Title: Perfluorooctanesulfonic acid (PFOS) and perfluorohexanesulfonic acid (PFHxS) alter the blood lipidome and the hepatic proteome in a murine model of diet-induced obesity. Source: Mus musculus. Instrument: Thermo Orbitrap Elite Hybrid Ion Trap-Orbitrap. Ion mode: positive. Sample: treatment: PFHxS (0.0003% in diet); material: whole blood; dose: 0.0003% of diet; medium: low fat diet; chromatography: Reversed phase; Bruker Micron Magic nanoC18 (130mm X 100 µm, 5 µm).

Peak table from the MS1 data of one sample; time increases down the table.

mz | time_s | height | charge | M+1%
609.309 | 1409 | 3.3e3 | - | -
498.782 | 1409 | 2.5e3 | - | -
404.202 | 1409 | 2.0e3 | 2 | 39
974.574 | 1409 | 1.0e3 | 1 | 51
649.384 | 1409 | 8.3e2 | - | -
958.551 | 1409 | 6.5e2 | - | -
487.791 | 1410 | 6.9e3 | 2 | 48
496.304 | 1410 | 1.7e3 | 2 | 59
693.390 | 1410 | 8.3e2 | - | -
538.760 | 1410 | 7.3e2 | - | -
519.256 | 1410 | 7.0e2 | - | -
490.770 | 1412 | 2.1e3 | 2 | 41
430.888 | 1413 | 4.2e3 | - | -
432.885 | 1413 | 3.8e3 | - | -
633.143 | 1413 | 3.6e3 | 1 | 33
428.891 | 1413 | 2.1e3 | - | -
434.882 | 1413 | 1.8e3 | - | -
745.419 | 1413 | 1.4e3 | 1 | 45
611.161 | 1413 | 1.3e3 | - | -
454.867 | 1413 | 1.3e3 | - | -
499.284 | 1413 | 1.1e3 | - | -
826.473 | 1413 | 7.2e2 | - | -
368.720 | 1413 | 7.0e2 | - | -
740.464 | 1415 | 5.9e3 | 1 | 38
736.433 | 1415 | 3.2e3 | 1 | 39
723.437 | 1415 | 3.0e3 | 1 | 39
741.388 | 1415 | 2.2e3 | 1 | 31
547.333 | 1415 | 1.3e3 | - | -
591.359 | 1415 | 1.1e3 | - | -
452.870 | 1415 | 1.0e3 | - | -
503.306 | 1415 | 9.9e2 | - | -
613.341 | 1415 | 9.0e2 | - | -
362.223 | 1415 | 8.7e2 | - | -
370.736 | 1415 | 7.7e2 | - | -
419.316 | 1415 | 7.0e2 | - | -
550.284 | 1415 | 6.9e2 | - | -
608.385 | 1415 | 6.9e2 | - | -
533.191 | 1416 | 8.4e2 | - | -
560.773 | 1421 | 9.0e2 | 2 | 63
472.114 | 1421 | 7.7e2 | - | -
